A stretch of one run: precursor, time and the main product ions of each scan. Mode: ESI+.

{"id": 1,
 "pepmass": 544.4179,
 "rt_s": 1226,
 "MZ": [95.0849, 107.0848, 121.1006, 126.0361, 138.0361, 140.0523, 166.0675, 191.1786, 220.1140, 232.1145, 316.2086, 317.2120, 318.2229],
 "I": [4, 7, 4, 5, 20, 6, 5, 7, 4, 26, 100, 23, 18]}

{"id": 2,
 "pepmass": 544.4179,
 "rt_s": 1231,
 "MZ": [107.0848, 121.1004, 126.0365, 138.0364, 166.0680, 191.1789, 220.1143, 232.1146, 233.1176, 316.2085, 317.2117, 318.2099],
 "I": [7, 3, 5, 20, 5, 6, 4, 24, 4, 100, 21, 4]}

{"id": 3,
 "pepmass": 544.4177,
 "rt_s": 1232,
 "MZ": [107.0849, 121.1004, 126.0366, 138.0365, 166.0681, 191.1787, 220.1145, 232.1146, 233.1182, 316.2083, 317.2115, 318.2087],
 "I": [8, 3, 5, 20, 5, 6, 4, 26, 4, 100, 20, 4]}

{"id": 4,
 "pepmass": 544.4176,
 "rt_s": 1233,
 "MZ": [107.0848, 121.1000, 126.0362, 138.0363, 166.0675, 191.1784, 220.1145, 232.1145, 233.1178, 316.2081, 317.2114, 318.2081],
 "I": [8, 3, 5, 20, 5, 6, 4, 26, 4, 100, 22, 4]}

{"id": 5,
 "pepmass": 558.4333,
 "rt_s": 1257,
 "MZ": [97.1002, 107.0844, 121.1006, 126.0362, 138.0363, 140.0520, 166.0685, 191.1781, 220.1146, 232.1151, 316.2083, 317.2115, 318.2239, 319.2278],
 "I": [4, 10, 5, 4, 20, 11, 7, 7, 4, 26, 100, 19, 29, 5]}

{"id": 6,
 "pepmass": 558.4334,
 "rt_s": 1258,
 "MZ": [107.0849, 126.0361, 138.0365, 140.0518, 166.0674, 191.1790, 220.1148, 232.1143, 233.1170, 316.2082, 317.2117, 318.2227],
 "I": [7, 4, 19, 4, 5, 6, 4, 28, 4, 100, 19, 13]}

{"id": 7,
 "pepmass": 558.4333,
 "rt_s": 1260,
 "MZ": [107.0849, 121.1000, 126.0360, 138.0363, 166.0679, 191.1787, 232.1146, 316.2083, 317.2118, 318.2206],
 "I": [5, 3, 5, 16, 3, 4, 22, 100, 21, 7]}

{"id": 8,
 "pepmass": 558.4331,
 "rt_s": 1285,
 "MZ": [107.0849, 121.1004, 126.0372, 138.0364, 166.0674, 191.1792, 220.1145, 232.1147, 233.1179, 316.2084, 317.2117, 318.2082],
 "I": [7, 3, 4, 22, 4, 5, 3, 28, 4, 100, 20, 4]}

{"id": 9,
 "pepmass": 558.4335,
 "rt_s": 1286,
 "MZ": [107.0847, 109.0997, 126.0361, 138.0364, 166.0678, 191.1791, 220.1146, 232.1144, 233.1170, 316.2086, 317.2115, 318.2064],
 "I": [9, 3, 6, 19, 7, 5, 5, 25, 4, 100, 21, 4]}

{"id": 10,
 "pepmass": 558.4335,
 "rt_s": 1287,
 "MZ": [95.0850, 107.0850, 121.1006, 124.0206, 126.0364, 138.0363, 166.0679, 191.1773, 220.1152, 232.1147, 233.1176, 316.2086, 317.2123, 318.2069],
 "I": [4, 7, 3, 4, 5, 20, 5, 7, 4, 27, 4, 100, 22, 7]}

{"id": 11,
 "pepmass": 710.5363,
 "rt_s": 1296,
 "MZ": [140.0362, 148.0032, 162.0188, 184.0724, 288.1248, 296.0914, 318.0733, 332.0897, 384.2165, 710.5359],
 "I": [8, 17, 100, 5, 7, 17, 6, 6, 7, 26]}

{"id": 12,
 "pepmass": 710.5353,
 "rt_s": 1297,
 "MZ": [140.0368, 148.0030, 162.0187, 164.0157, 184.0721, 288.1272, 296.0911, 318.0723, 332.0889, 710.5366],
 "I": [7, 15, 100, 5, 5, 7, 11, 8, 8, 33]}

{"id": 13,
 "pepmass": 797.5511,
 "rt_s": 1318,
 "MZ": [184.0728, 185.0758, 416.1538, 537.5250, 538.5258, 794.5711, 795.5754],
 "I": [100, 5, 5, 32, 10, 5, 6]}

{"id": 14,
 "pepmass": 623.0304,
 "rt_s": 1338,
 "MZ": [331.9527, 393.9705, 413.9753, 415.9708, 455.9876, 475.9942, 477.9906, 540.0065, 558.0157, 623.0320],
 "I": [18, 36, 23, 21, 27, 34, 41, 92, 39, 100]}

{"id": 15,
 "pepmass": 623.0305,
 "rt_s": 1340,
 "MZ": [289.9406, 331.9528, 351.9595, 393.9701, 413.9773, 415.9717, 455.9869, 475.9934, 477.9881, 540.0076, 558.0183, 623.0327],
 "I": [19, 19, 16, 44, 22, 22, 31, 32, 45, 94, 44, 100]}

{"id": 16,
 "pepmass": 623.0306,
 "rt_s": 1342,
 "MZ": [331.9533, 351.9583, 393.9699, 413.9771, 455.9871, 475.9929, 477.9905, 540.0070, 558.0175, 623.0322],
 "I": [24, 14, 28, 20, 19, 26, 35, 78, 32, 100]}

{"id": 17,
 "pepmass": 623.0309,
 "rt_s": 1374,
 "MZ": [331.9539, 393.9711, 413.9766, 415.9722, 455.9878, 475.9934, 477.9908, 540.0059, 558.0192, 623.0327],
 "I": [19, 27, 21, 20, 24, 34, 41, 84, 23, 100]}

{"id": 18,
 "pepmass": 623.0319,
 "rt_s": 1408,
 "MZ": [393.9704, 413.9767, 415.9716, 455.9872, 475.9939, 477.9891, 540.0068, 558.0168, 623.0324],
 "I": [30, 19, 16, 21, 29, 35, 100, 28, 99]}

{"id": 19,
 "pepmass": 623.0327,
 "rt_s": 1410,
 "MZ": [331.9524, 393.9702, 413.9781, 415.9726, 455.9875, 475.9938, 477.9889, 540.0056, 558.0173, 623.0319],
 "I": [17, 26, 21, 16, 24, 36, 44, 76, 27, 100]}

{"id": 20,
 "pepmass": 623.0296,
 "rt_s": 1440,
 "MZ": [393.9710, 413.9774, 455.9868, 475.9932, 477.9888, 540.0063, 558.0161, 623.0320],
 "I": [31, 23, 24, 26, 45, 100, 31, 100]}

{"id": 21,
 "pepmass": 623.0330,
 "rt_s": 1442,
 "MZ": [331.9531, 393.9718, 455.9865, 475.9948, 477.9896, 540.0069, 558.0166, 623.0327],
 "I": [25, 36, 26, 20, 50, 92, 39, 100]}

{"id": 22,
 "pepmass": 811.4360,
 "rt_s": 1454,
 "MZ": [163.1478, 184.0729, 406.2234, 551.5403, 629.2720, 749.4385, 750.4416, 808.5862, 811.4377],
 "I": [22, 29, 8, 9, 4, 28, 12, 4, 100]}

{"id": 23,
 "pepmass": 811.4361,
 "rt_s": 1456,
 "MZ": [163.1476, 184.0731, 185.0756, 224.0553, 406.2222, 550.5561, 551.5412, 552.5446, 629.2706, 749.4387, 750.4417, 751.4449, 808.5893, 811.4379],
 "I": [32, 48, 4, 4, 14, 4, 9, 4, 7, 31, 15, 4, 5, 100]}

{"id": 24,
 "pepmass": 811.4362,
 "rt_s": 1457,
 "MZ": [163.1477, 184.0726, 185.0755, 224.0553, 406.2225, 551.5402, 629.2761, 749.4370, 750.4431, 808.5857, 809.5878, 811.4380],
 "I": [25, 74, 5, 5, 9, 11, 6, 26, 12, 11, 6, 100]}

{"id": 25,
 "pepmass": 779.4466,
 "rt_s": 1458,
 "MZ": [124.9997, 184.0728, 185.0760, 191.1790, 779.4492],
 "I": [4, 100, 5, 5, 11]}

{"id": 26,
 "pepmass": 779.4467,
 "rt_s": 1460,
 "MZ": [184.0726, 185.0759, 191.1786, 779.4482],
 "I": [100, 3, 5, 13]}

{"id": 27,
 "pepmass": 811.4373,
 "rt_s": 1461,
 "MZ": [124.9988, 163.1479, 184.0726, 185.0760, 551.5411, 749.4375, 750.4404, 808.5850, 809.5894, 811.4385],
 "I": [5, 9, 100, 9, 9, 9, 4, 12, 8, 28]}

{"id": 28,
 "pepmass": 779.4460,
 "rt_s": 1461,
 "MZ": [86.0959, 184.0726, 185.0751, 191.1786, 779.4479],
 "I": [4, 100, 3, 6, 12]}

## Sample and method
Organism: Dendrilla (sponge)
Run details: setting: Solomon Islands; material: frozen sponge tissue; method: C18 reversed phase, positive ESI, Bruker ImpactII Qq-TOF; extract: dichloromethane-methanol (1:1)
Dataset: Mass spec data for marine sponges of disparate phylogeny
